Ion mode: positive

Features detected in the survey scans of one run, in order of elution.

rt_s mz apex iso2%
148 111.016 1.3e1 -
148 187.064 1.0e1 -
148 100.508 9.1e0 -
148 215.136 8.1e0 -
148 322.087 7.1e0 -
149 102.091 2.2e1 -
151 186.954 2.4e1 -
151 145.925 1.6e1 -
151 117.941 8.1e0 -
151 115.968 1.0e1 -
153 131.048 1.7e1 -
153 177.052 7.1e0 -
154 117.931 9.1e0 -
154 100.507 7.9e0 -
155 112.963 1.1e1 -
155 434.168 1.9e1 -
156 185.983 1.0e1 -
156 112.017 7.1e0 -
157 158.001 1.3e1 -
157 115.971 1.4e1 -
158 113.962 4.7e1 -
158 317.188 7.6e0 -
159 203.141 2.0e1 -
160 102.093 2.9e1 -
160 154.996 2.1e1 -
160 111.019 2.8e1 -
160 142.963 9.1e0 -
162 159.959 7.1e0 -
162 143.954 7.1e0 -
163 308.089 3.2e1 -
163 221.115 2.1e1 -
163 159.964 8.6e0 -
164 100.507 8.1e0 -
164 128.949 4.1e1 -
164 114.969 1.1e1 -
164 145.928 9.4e0 -
164 115.961 9.1e0 -
166 308.084 3.0e1 -
166 159.030 1.4e1 -
167 259.051 1.4e1 -
167 185.130 9.1e0 -
168 110.018 1.0e1 -
168 149.958 7.3e0 -
169 114.975 1.8e1 -
170 111.021 1.7e1 -
170 154.997 2.4e1 -
174 139.025 9.1e0 -
174 117.934 7.1e0 -
175 115.966 1.7e1 -
175 130.968 4.5e1 -
176 135.100 1.4e1 -
177 186.955 2.9e1 -
178 114.965 1.3e1 -
179 139.019 7.1e0 -
179 143.955 7.1e0 -
180 149.954 7.1e0 -
181 112.954 1.0e1 -
182 201.008 9.1e0 -
182 159.965 7.1e0 -
183 145.931 1.5e1 -
184 502.130 1.4e1 -
184 100.508 9.1e0 -
184 143.961 7.6e0 -
185 158.003 1.7e1 -
185 186.956 2.4e1 -
186 229.155 3.1e1 -
186 231.169 2.5e1 -
186 112.014 1.1e1 -
186 110.018 8.1e0 -
188 265.151 1.8e1 -
188 201.002 1.3e1 -
189 143.959 8.2e0 -
189 154.999 2.3e1 -
190 117.961 7.1e0 -
190 114.968 1.1e1 -
192 102.093 2.5e1 -
192 130.063 1.3e1 -
193 112.960 1.2e1 -
194 202.000 6.9e0 -
195 145.928 1.6e1 -
196 115.962 1.1e1 -
196 100.505 9.1e0 -
196 171.995 7.0e0 -
198 158.003 1.3e1 -
199 117.934 1.0e1 -
200 112.013 1.6e1 -
200 115.966 1.2e1 -
201 169.981 1.3e1 -
201 159.967 1.3e1 -
201 100.509 8.1e0 -
201 303.885 8.1e0 -
202 111.982 1.4e1 -
202 128.953 4.1e1 -
202 182.978 1.5e1 -
204 142.963 8.1e0 -
204 100.010 7.1e0 -
205 147.045 3.1e1 -
205 438.025 1.1e1 -
206 102.092 2.4e1 -
206 102.015 7.1e0 -
206 159.965 7.4e0 -
207 139.024 8.1e0 -
208 137.991 6.6e0 -
209 111.979 1.3e1 -
209 155.001 2.2e1 -
210 143.954 1.3e1 -
211 186.956 3.1e1 -
211 611.157 3.1e1 -
211 100.506 9.1e0 -
211 154.993 2.6e1 -
211 145.929 2.2e1 -
211 158.001 1.2e1 -
212 112.015 1.3e1 -
213 130.967 5.1e1 -
214 100.510 1.1e1 -
214 114.967 1.2e1 -
215 128.953 4.1e1 -
215 185.991 1.6e1 -
216 608.106 4.2e1 -
216 338.547 1.6e1 -
216 143.956 1.4e1 -
217 1162.313 1.8e1 -
217 544.021 1.0e1 -
217 436.171 4.9e1 -
217 130.160 1.7e1 -
217 145.931 1.4e1 -
217 112.963 1.3e1 -
218 111.983 1.6e1 -
218 128.951 5.1e1 -
218 102.013 7.1e0 -
220 186.959 2.7e1 -
220 449.110 4.3e1 -
221 100.507 1.1e1 -
222 401.163 1.9e1 -
222 159.964 1.0e1 -
222 147.055 9.6e0 -
222 137.988 7.1e0 -
223 243.040 8.1e0 -
223 112.959 1.3e1 -
224 112.018 1.7e1 -
225 128.951 4.3e1 -
225 169.974 1.2e1 -
225 130.009 7.1e0 -
226 158.001 1.3e1 -
227 265.152 3.3e1 -
227 743.180 1.3e1 -
227 117.934 1.1e1 -
228 680.061 3.1e1 -
228 186.958 2.6e1 -
228 111.978 1.4e1 -
228 634.555 1.3e1 -
229 102.091 2.7e1 -
229 675.078 1.3e1 -
229 177.058 1.0e1 -
229 102.020 8.1e0 -
229 112.970 1.1e1 -
230 727.209 4.2e1 -
230 154.997 2.6e1 -
230 603.134 2.2e1 -
230 110.016 1.1e1 -
230 143.964 8.1e0 -
231 634.061 3.2e1 -
231 115.960 1.1e1 -
231 142.969 8.1e0 -
232 580.142 5.0e1 -
232 1161.286 2.8e1 -
232 597.149 1.8e1 -
232 145.927 1.1e1 -
232 207.143 2.4e1 -
232 201.007 1.6e1 -
232 339.541 1.2e1 -
233 599.607 1.6e1 -
233 592.102 3.3e1 -
233 587.141 3.1e1 -
233 115.966 1.5e1 -
233 310.035 1.5e1 -
233 114.967 9.2e0 -
234 724.087 1.5e1 -
234 201.003 1.1e1 -
235 233.085 4.6e1 -
235 545.036 3.4e1 -
235 100.511 9.1e0 -
236 627.157 2.8e1 -
236 664.578 2.0e1 -
236 333.042 3.0e1 -
237 139.024 8.1e0 -
238 757.215 5.1e1 -
238 186.958 3.0e1 -
238 111.981 1.6e1 -
238 758.200 1.4e1 -
239 422.154 3.9e1 -
239 130.966 4.9e1 -
239 112.014 1.6e1 -
239 159.966 1.5e1 -
239 171.992 9.1e0 -
240 169.978 9.8e0 -
241 201.009 1.4e1 -
241 110.017 1.1e1 -
242 652.804 3.7e1 -
242 139.987 1.0e1 -
243 388.042 1.6e1 -
243 102.091 2.4e1 -
243 665.076 2.0e1 -
245 115.964 1.4e1 -
246 155.000 3.0e1 -
246 612.162 2.5e1 -
246 194.507 8.1e0 -
247 130.964 3.2e1 -
247 401.152 7.1e0 -
248 481.085 1.2e1 -
248 169.049 1.0e1 -
248 145.932 7.1e0 -
248 151.040 3.4e1 -
248 102.091 2.1e1 -
248 171.987 1.0e1 -
250 619.070 4.7e1 -
250 445.107 1.3e1 -
250 593.118 2.8e1 -
250 665.072 2.7e1 -
250 310.032 2.5e1 -
250 618.557 1.9e1 -
251 111.983 1.5e1 -
251 331.047 1.2e1 -
251 581.157 8.1e0 -
252 181.050 3.7e1 -
252 158.007 1.5e1 -
253 110.018 1.2e1 -
253 114.973 1.2e1 -
254 128.954 4.9e1 -
255 112.014 1.8e1 -
255 169.979 1.2e1 -
255 111.987 1.2e1 -
257 567.539 9.1e0 -
257 614.618 8.1e0 -
257 945.651 2.8e1 -
257 1246.234 2.3e1 -
257 1836.425 1.8e1 -
258 325.037 1.9e1 -
258 690.093 1.1e1 -
259 102.093 2.3e1 -
260 128.951 4.8e1 -
260 110.015 1.8e1 -
260 100.508 1.4e1 -
260 159.967 1.0e1 -
261 186.960 2.9e1 -
261 114.970 1.2e1 -
261 610.263 1.0e1 -
261 186.957 3.6e1 -
261 115.963 1.7e1 -
261 201.004 1.6e1 -
262 154.997 2.3e1 -
262 112.958 1.4e1 -
262 239.123 1.4e1 -
263 197.080 4.2e1 -
263 105.030 1.9e1 -
263 139.982 1.1e1 -
263 433.104 8.9e0 -
264 771.204 3.2e1 -
264 664.068 2.0e1 -
264 158.005 1.4e1 -
265 647.153 5.1e1 -
265 841.114 4.3e1 -
265 819.202 4.2e1 -
265 840.113 3.0e1 -
265 177.051 1.4e1 -
265 1464.272 2.5e1 -
265 657.168 2.0e1 -
265 724.085 9.1e0 -
266 801.165 1.7e1 -
266 102.007 7.1e0 -
266 580.170 2.2e1 -
267 235.178 1.6e1 -
267 115.969 1.2e1 -
267 156.962 9.0e0 -
268 155.001 2.8e1 -
268 117.938 7.1e0 -
270 155.003 2.1e1 -
271 536.216 1.8e1 -
271 111.018 4.5e1 -
271 145.926 1.8e1 -
272 579.172 3.3e1 -
272 114.969 1.4e1 -
272 611.139 1.1e1 -
272 142.968 1.0e1 -
273 596.163 5.0e1 -
273 578.161 7.1e0 -
273 112.016 2.0e1 -
273 577.141 1.3e1 -
274 102.092 2.7e1 -
274 609.180 2.6e1 -
276 115.961 2.2e1 -
276 100.507 1.5e1 -
276 461.770 7.1e0 -
276 169.979 1.2e1 -
276 143.113 8.1e0 -
277 347.157 2.1e1 -
277 163.130 1.3e1 -
278 639.153 2.4e1 -
278 115.967 1.4e1 -
278 111.983 1.8e1 -
279 137.061 2.7e1 -
279 193.090 7.1e0 -
280 593.144 3.7e1 -
280 359.137 2.0e1 -
280 111.516 7.1e0 -
280 578.139 7.1e0 -
281 289.989 3.5e1 -
281 158.002 1.6e1 -
281 148.050 1.7e1 -
281 169.976 1.4e1 -
282 540.226 1.4e1 -
282 186.957 3.9e1 -
282 565.158 8.1e0 -
283 112.955 1.1e1 -
284 544.036 2.4e1 -
284 169.974 1.7e1 -
284 145.930 1.3e1 -
285 287.051 3.3e1 -
285 155.000 1.6e1 -
285 102.089 3.1e1 -
286 100.508 1.6e1 -
286 115.963 1.5e1 -
286 480.110 3.8e1 -
286 139.986 1.1e1 -
287 577.154 3.0e1 -
287 201.007 1.8e1 -
287 171.988 1.1e1 -
287 156.959 8.0e0 -
287 111.982 1.9e1 -
287 182.983 1.2e1 -
287 114.966 1.0e1 -
288 114.970 1.4e1 -
289 112.015 2.1e1 -
289 154.995 2.5e1 -
290 207.064 3.3e1 -
290 428.065 3.2e1 -
291 678.087 2.6e1 -
291 856.144 2.0e1 -
291 429.070 1.9e1 -
291 399.066 1.1e1 -
292 783.171 1.6e1 -
292 195.064 1.5e1 -
292 112.960 1.0e1 -
292 809.139 2.2e1 -
292 809.616 1.3e1 -
293 648.082 5.0e1 -
293 827.131 3.6e1 -
293 186.956 3.5e1 -
293 797.659 3.0e1 -
293 785.190 2.1e1 -
293 831.140 8.1e0 -
293 1194.705 7.1e0 -
293 770.200 3.5e1 -
293 1595.322 2.4e1 -
293 870.102 9.1e0 -
293 185.991 9.1e0 -
294 793.178 2.7e1 -
294 171.992 1.3e1 -
295 347.075 4.5e1 -
295 156.961 1.1e1 -
296 142.965 1.2e1 -
296 117.964 7.1e0 -
296 102.092 2.9e1 -
296 159.964 1.5e1 -
297 171.990 1.0e1 -
297 159.970 7.6e0 -
297 111.984 2.1e1 -
298 183.189 1.1e1 -
298 100.502 1.1e1 -
298 182.186 4.4e1 -
298 772.217 3.1e1 -
299 671.174 3.8e1 -
299 112.013 2.2e1 -
301 112.955 9.1e0 -
301 209.147 1.7e1 -
302 565.155 2.3e1 -
302 638.174 2.2e1 -
302 156.962 7.1e0 -
302 154.999 3.3e1 -
303 143.957 1.2e1 -
303 112.015 2.9e1 -
303 139.964 9.1e0 -
303 607.167 8.1e0 -
303 142.956 7.1e0 -
304 185.983 1.1e1 -
306 111.518 8.1e0 -
306 156.962 7.1e0 -
306 201.003 1.8e1 -
307 100.506 9.1e0 -
308 112.959 1.1e1 -
309 169.976 1.4e1 -
311 100.510 1.5e1 -
312 315.236 1.0e1 -
312 110.017 2.0e1 -
313 171.987 1.2e1 -
313 159.966 1.1e1 -
314 102.089 2.4e1 -
314 743.221 8.1e0 -
314 105.033 2.1e1 -
314 111.520 8.1e0 -
